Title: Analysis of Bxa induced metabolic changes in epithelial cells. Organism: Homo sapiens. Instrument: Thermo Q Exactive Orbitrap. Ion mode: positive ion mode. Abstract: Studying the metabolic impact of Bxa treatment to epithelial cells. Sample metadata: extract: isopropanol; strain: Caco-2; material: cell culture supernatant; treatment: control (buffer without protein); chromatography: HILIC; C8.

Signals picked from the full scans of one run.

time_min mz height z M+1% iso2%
7.18 87.026 4.5e4 - - -
7.18 757.622 4.2e4 1 53 -
7.18 707.122 2.8e4 1 34 -
7.18 672.063 2.1e4 - - -
7.18 775.109 2.1e4 1 25 -
7.18 359.039 2.0e4 - - -
7.18 102.055 7.9e4 - - -
7.18 148.043 2.1e4 - - -
7.19 151.058 5.6e4 - - -
7.20 198.185 1.9e5 - - -
7.20 586.120 2.9e4 1 33 14
7.20 518.132 2.2e4 1 23 -
7.21 347.099 1.1e5 1 13 6
7.21 415.087 5.6e4 1 16 -
7.21 568.163 2.9e4 1 25 -
7.22 500.176 2.2e4 1 27 -
7.22 133.099 4.5e4 - - -
7.22 87.093 2.1e4 - - -
7.23 170.092 1.2e5 - - -
7.23 636.151 2.1e4 - - -
7.24 156.077 1.7e5 1 6 -
7.24 80.049 3.0e4 - - -
7.24 329.143 1.8e5 1 13 -
7.24 753.588 7.1e4 1 52 12
7.24 482.219 2.1e4 1 29 -
7.25 705.591 1.3e5 1 39 -
7.25 244.053 9.1e4 1 7 -
7.25 550.207 4.7e4 1 27 -
7.25 133.100 3.2e4 - - -
7.25 751.573 2.9e4 1 56 -
7.26 170.092 2.0e5 1 7 -
7.26 729.591 1.4e5 1 44 -
7.26 465.118 7.6e4 1 19 -
7.26 618.194 3.6e4 1 25 -
7.27 171.084 1.6e5 - - -
7.27 221.026 4.3e4 - - -
7.27 199.044 2.8e4 - - -
7.27 289.013 2.2e4 - - -
7.28 166.086 1.8e5 - - -
7.28 717.591 7.3e4 1 42 12
7.28 192.159 3.1e4 - - -
7.28 134.117 2.8e4 - - -
7.29 146.092 8.2e4 - - -
7.29 533.105 3.7e4 1 18 -
7.29 161.092 1.0e5 1 8 -
7.29 144.065 7.4e4 1 7 -
7.29 146.980 3.0e4 - - -
7.29 739.573 2.2e4 1 59 -
7.30 316.321 9.6e4 1 20 -
7.30 144.982 6.6e4 - - -
7.30 118.086 5.2e4 - - -
7.30 78.175 5.1e4 - - -
7.30 78.175 3.4e4 - - -
7.30 124.087 2.3e4 - - -
7.30 330.301 2.2e4 - - -
7.30 78.286 2.0e4 - - -
7.30 196.170 1.9e5 - - -
7.30 726.059 9.6e4 1 16 -
7.30 80.617 2.5e4 - - -
7.30 134.060 2.4e4 - - -
7.30 100.112 2.1e4 - - -
7.31 397.130 9.9e4 1 13 -
7.31 759.551 4.1e4 2 89 -
7.31 527.350 3.7e4 2 47 -
7.31 601.093 2.9e4 1 19 -
7.32 183.074 1.1e5 1 6 -
7.32 516.003 1.0e5 1 14 -
7.32 448.016 9.8e4 1 12 -
7.32 583.991 5.1e4 1 14 -
7.32 651.978 3.8e4 - - -
7.32 791.529 2.8e4 1 54 -
7.32 787.953 2.7e4 - - -
7.32 262.180 2.6e4 1 20 -
7.32 719.966 2.4e4 - - -
7.32 582.274 2.0e4 - - -
7.32 701.560 1.6e5 1 42 -
7.32 74.096 1.6e5 1 5 -
7.32 102.128 9.2e4 1 5 -
7.32 380.029 6.9e4 1 12 -
7.32 165.113 4.3e4 - - -
7.32 126.066 1.9e4 - - -
7.33 123.092 4.9e4 1 7 -
7.33 689.560 4.7e4 1 42 -
7.33 258.109 3.2e4 - - -
7.33 402.234 2.2e4 - - -
7.33 162.076 2.0e4 - - -
7.33 185.115 8.5e4 - - -
7.33 407.189 2.4e4 - - -
7.34 723.542 1.2e5 1 50 -
7.34 711.542 5.8e4 1 43 8
7.36 158.960 3.6e4 - - -
7.37 227.161 2.3e4 - - -
7.37 226.741 2.0e4 - - -
7.38 236.072 1.2e5 1 10 -
7.38 270.978 1.1e5 1 7 -
7.38 703.366 9.9e4 - - -
7.38 135.003 9.1e4 - - -
7.38 669.372 6.5e4 - - -
7.38 600.883 4.9e4 - - -
7.38 542.928 2.1e4 - - -
7.38 185.115 1.5e5 - - -
7.38 771.353 1.3e5 - - -
7.38 737.359 1.2e5 2 50 -
7.38 70.542 7.9e4 - - -
7.38 70.542 6.4e4 - - -
7.38 78.096 5.6e4 - - -
7.38 78.096 4.5e4 - - -
7.38 635.378 4.3e4 - - -
7.38 85.650 4.1e4 - - -
7.38 85.651 3.3e4 - - -
7.38 474.941 3.2e4 - - -
7.38 406.953 2.8e4 - - -
7.38 472.902 2.5e4 - - -
7.38 697.526 2.1e4 - - -
7.38 93.204 1.9e4 - - -
7.39 216.923 3.2e4 - - -
7.39 225.892 2.3e4 1 26 -
7.39 228.018 2.3e4 - - -
7.41 362.940 5.8e4 - - -
7.41 566.916 2.9e4 - - -
7.41 540.890 2.6e4 - - -
7.41 226.744 2.1e4 - - -
7.41 362.945 2.0e4 - - -
7.42 158.967 4.8e4 - - -
7.42 173.453 2.1e4 - - -
7.42 294.930 1.9e4 - - -
7.43 132.102 2.0e5 - - -
7.43 362.915 4.8e4 - - -
7.43 362.916 4.7e4 - - -
7.43 619.094 4.4e4 1 24 -
7.43 641.076 3.4e4 1 26 -
7.43 663.058 3.0e4 1 32 -
7.43 731.045 2.6e4 1 29 -
7.43 597.112 5.5e4 - - -
7.43 152.071 3.1e4 - - -
7.44 430.936 2.8e4 - - -
7.45 176.066 1.4e5 - - -
7.45 192.063 2.7e4 1 13 -
7.46 250.178 4.3e4 1 15 -
7.47 86.096 1.3e5 - - -
7.47 152.071 7.7e4 - - -
7.47 446.260 2.2e4 - - -
7.47 333.116 1.0e5 1 13 -
7.47 172.094 6.6e4 1 7 -
7.47 377.080 4.6e4 - - -
7.47 355.098 3.6e4 1 16 -
7.47 289.090 3.3e4 - - -
7.47 445.067 2.9e4 - - -
7.47 451.216 2.7e4 - - -
7.47 284.134 2.2e4 - - -
7.48 74.096 1.0e5 - - -
7.48 328.161 9.2e4 1 14 -
7.48 72.081 4.5e4 - - -
7.48 495.242 4.3e4 1 18 -
7.48 490.286 4.3e4 1 20 -
7.48 202.180 4.3e4 1 13 -
7.48 421.106 1.7e5 1 16 3
7.48 377.142 1.6e5 1 14 -
7.48 372.187 1.5e5 1 16 -
7.48 399.124 6.9e4 1 16 -
7.48 625.069 2.0e4 - - -
7.49 465.132 8.7e4 1 16 -
7.49 533.120 6.9e4 1 17 -
7.49 379.070 5.4e4 1 15 -
7.49 261.145 3.6e4 - - -
7.49 144.982 3.5e4 - - -
7.49 447.058 3.4e4 - - -
7.49 557.081 3.4e4 1 28 -
7.49 469.040 2.8e4 1 18 -
7.49 165.113 2.7e4 - - -
7.49 274.201 2.5e4 1 16 -
7.49 198.185 2.0e5 - - -
7.49 416.213 1.5e5 1 16 -
7.49 421.169 1.4e5 1 20 2
7.49 174.124 1.3e5 1 7 -
7.49 443.150 6.1e4 1 17 -
7.49 357.088 5.7e4 1 21 -
7.49 539.268 2.3e4 1 24 -
7.49 601.107 2.1e4 - - -
7.50 534.313 3.6e4 1 25 -
7.50 329.146 3.5e4 1 18 -
7.51 460.239 1.1e5 1 19 -
7.51 465.195 8.7e4 1 21 -
7.51 705.950 8.3e4 1 14 -
7.51 773.937 6.5e4 1 17 -
7.51 351.128 3.6e4 1 12 -
7.51 487.177 2.7e4 - - -
7.51 569.975 2.0e5 1 12 3
7.51 637.963 1.4e5 1 13 -
7.51 315.127 2.3e4 - - -
7.52 641.049 1.3e5 1 16 4
7.52 709.036 7.6e4 1 18 -
7.52 80.131 6.7e4 - - -
7.52 777.023 5.3e4 1 16 -
7.52 141.066 2.7e4 - - -
7.52 780.109 5.3e4 1 26 -
7.53 645.678 4.2e4 2 46 -
7.53 713.665 3.2e4 2 53 -
7.53 196.097 3.1e4 - - -
7.53 504.266 2.0e4 - - -
7.53 715.208 1.7e5 1 20 4
7.53 647.221 1.1e5 1 25 -
7.53 712.122 9.7e4 1 25 6
7.53 681.215 4.6e4 2 52 -
7.53 786.282 3.9e4 1 29 -
7.53 749.202 3.4e4 2 62 -
7.53 611.684 3.3e4 2 43 -
7.53 784.738 2.7e4 2 64 -
7.53 750.745 2.5e4 2 56 -
7.53 715.710 2.4e4 2 136 -
7.53 747.659 2.1e4 1 21 -
7.54 440.173 8.6e4 1 16 -
7.54 783.195 8.1e4 1 28 5
7.54 579.233 2.3e4 1 23 -
7.54 716.751 2.1e4 2 60 -
7.55 679.671 3.9e4 2 52 -
7.55 678.128 2.0e4 - - -
7.55 516.210 3.3e4 1 19 -
7.56 575.130 9.2e4 1 24 -
7.56 584.197 3.8e4 1 17 -
7.56 723.258 2.7e4 1 23 -
7.56 628.326 2.2e4 - - -
7.56 309.162 8.5e4 1 12 -
7.56 445.137 5.3e4 1 14 -
7.56 150.058 4.0e4 - - -
7.56 513.124 3.3e4 1 20 -
7.56 652.185 3.0e4 1 24 -
7.56 374.063 2.8e4 - - -
7.56 606.344 1.9e4 1 38 -
7.57 306.075 1.7e5 1 8 -
7.57 377.149 5.6e4 1 13 -
7.57 238.088 4.4e4 - - -
7.57 442.051 2.6e4 - - -
7.57 581.111 2.0e4 1 30 -
7.57 133.105 3.0e4 - - -
7.58 118.089 2.6e4 - - -
7.59 148.097 4.8e4 - - -
7.59 353.135 2.5e4 1 21 -
7.59 192.061 3.0e4 - - -
7.59 165.113 2.7e4 - - -
7.59 134.117 2.5e4 - - -
7.60 119.090 1.1e5 - - -
7.60 74.096 1.1e5 - - -
7.60 118.122 6.3e4 - - -
7.60 150.112 5.8e4 - - -
7.60 162.076 4.9e4 - - -
7.60 363.930 3.9e4 1 39 -
7.60 226.958 2.0e4 - - -
7.60 379.249 2.0e4 2 56 -
7.61 86.096 2.0e5 1 5 -
7.61 196.170 1.9e5 - - -
7.61 260.186 1.5e5 1 11 -
7.61 152.071 1.3e5 - - -
7.61 166.086 8.5e4 1 11 -
7.61 158.027 8.1e4 - - -
7.61 120.081 3.0e4 - - -
7.61 226.945 2.6e4 - - -
7.61 178.144 8.1e4 - - -
7.62 171.084 1.5e5 - - -
7.62 702.864 1.2e5 1 12 5
7.62 614.341 3.2e4 1 33 -
7.62 194.154 2.8e4 - - -
7.62 552.403 2.5e4 1 23 -
7.63 74.096 1.2e5 - - -
7.63 770.851 9.4e4 - - -
7.63 546.354 7.1e4 - - -
7.63 431.918 4.1e4 - - -
7.63 317.325 2.2e4 - - -
7.63 118.123 7.8e4 - - -
7.63 167.154 2.3e4 - - -
7.63 482.406 2.2e4 - - -
7.64 634.877 1.7e5 1 10 5
7.64 164.930 6.1e4 - - -
7.64 172.094 1.7e5 1 8 -
7.64 152.071 1.4e5 1 9 -
7.64 566.455 4.2e4 1 31 -
7.64 250.178 3.9e4 - - -
7.64 262.180 3.8e4 - - -
7.64 142.948 2.8e4 - - -
7.64 294.155 2.6e4 - - -
7.64 399.251 2.3e4 - - -
7.65 74.096 1.2e5 - - -
7.65 316.321 1.1e5 - - -
7.65 330.301 2.8e4 - - -
7.65 100.112 2.6e4 - - -
7.65 322.887 2.5e4 - - -
7.65 232.917 3.6e4 - - -
7.65 300.905 2.6e4 - - -
7.65 228.196 1.9e4 - - -
7.66 544.339 3.8e4 1 31 -
7.67 514.876 1.1e5 1 11 -
7.67 150.112 7.9e4 1 7 -
7.67 144.982 7.7e4 - - -
7.67 582.863 6.3e4 - - -
7.67 289.293 5.7e4 - - -
7.67 650.850 4.4e4 - - -
7.67 247.129 4.3e4 - - -
7.67 171.186 3.8e4 - - -
7.67 146.980 3.6e4 - - -
7.67 718.838 3.5e4 - - -
7.67 438.206 3.2e4 1 23 -
7.67 272.186 2.8e4 - - -
7.67 786.825 2.7e4 - - -
7.67 446.888 2.0e5 1 6 5
7.67 522.356 8.8e4 1 30 -
7.67 572.371 5.2e4 1 34 -
7.67 313.999 5.0e4 - - -
7.67 171.149 4.8e4 - - -
7.67 202.078 3.2e4 - - -
7.67 666.824 3.1e4 - - -
7.67 300.004 2.9e4 - - -
7.67 734.812 2.1e4 - - -
7.68 462.862 1.7e5 1 7 14
7.68 174.938 1.7e5 - - -
7.68 310.913 1.6e5 1 5 7
7.68 106.951 9.1e4 - - -
7.68 530.849 9.0e4 - - -
7.68 178.024 6.5e4 - - -
7.68 598.837 5.3e4 - - -
7.68 550.387 4.4e4 1 27 -
7.68 682.798 3.5e4 - - -
7.68 180.904 3.4e4 - - -
7.68 750.786 1.9e4 - - -
7.68 546.824 8.9e4 - - -
7.68 630.785 5.3e4 - - -
7.68 614.811 4.9e4 - - -
7.68 698.772 3.6e4 - - -
7.68 329.973 3.0e4 - - -
7.68 538.387 2.2e4 - - -
7.68 782.733 2.1e4 - - -
7.68 148.060 2.0e4 - - -
7.68 192.040 2.0e4 - - -
7.69 478.836 2.0e5 1 7 21
7.69 562.797 9.5e4 - - -
7.69 196.878 4.3e4 - - -
7.69 480.345 3.5e4 1 30 -
7.69 564.796 3.1e4 - - -
7.69 714.746 2.8e4 - - -
7.69 632.783 1.9e4 - - -
7.69 578.771 1.1e5 - - -
7.69 646.759 5.9e4 - - -
7.69 730.720 2.9e4 - - -
7.69 648.757 2.7e4 - - -
7.70 662.733 6.5e4 - - -
7.70 580.770 4.0e4 - - -
7.70 746.694 3.3e4 - - -
7.70 664.731 2.8e4 - - -
7.71 594.745 1.2e5 1 9 42
7.71 678.707 7.4e4 - - -
7.71 680.705 3.1e4 - - -
7.71 278.870 3.1e4 - - -
7.71 542.732 1.2e5 1 9 48
7.71 374.809 1.2e5 - - -
7.71 610.719 9.2e4 1 11 54
7.71 193.998 7.6e4 - - -
7.71 252.046 6.4e4 1 12 -
7.71 294.844 6.2e4 - - -
7.71 212.852 5.3e4 - - -
7.71 694.681 4.6e4 - - -
7.71 376.807 4.1e4 - - -
7.71 762.668 3.6e4 - - -
7.71 570.356 2.7e4 1 37 -
7.71 778.642 2.6e4 - - -
7.71 446.793 2.0e4 - - -
7.71 362.831 1.9e4 - - -
7.72 626.693 4.0e4 - - -
7.72 685.770 2.6e4 - - -
7.72 696.679 2.5e4 - - -
7.72 767.733 2.4e4 - - -
7.72 210.882 2.3e4 - - -
7.72 628.691 2.1e4 - - -
7.72 669.797 2.0e4 - - -
7.72 530.754 1.9e4 - - -
7.72 515.849 2.0e5 1 9 34
7.72 615.785 7.0e4 - - -
7.72 667.798 4.6e4 - - -
7.72 751.759 3.3e4 - - -
7.72 208.014 3.2e4 - - -
7.72 201.089 2.9e4 - - -
7.72 651.824 2.8e4 - - -
7.72 568.340 2.8e4 - - -
7.72 735.786 2.3e4 - - -
7.73 447.862 1.9e5 1 8 36
7.73 599.811 1.1e5 1 9 44
7.73 531.823 1.0e5 1 10 43
7.73 583.837 8.9e4 1 11 39
7.73 683.772 4.5e4 - - -
7.73 606.296 4.3e4 1 39 -
7.73 617.783 3.3e4 - - -
7.73 499.876 1.4e5 1 9 27
7.73 520.915 8.4e4 1 12 35
7.73 646.289 7.1e4 1 29 15
7.73 604.876 4.3e4 - - -
7.73 608.312 4.3e4 1 33 -
7.73 630.315 3.0e4 1 34 -
7.73 688.838 2.5e4 - - -
7.73 151.951 2.3e4 - - -
7.73 674.862 2.1e4 - - -
7.74 436.953 1.8e5 1 10 26
7.74 415.914 1.8e5 1 7 21
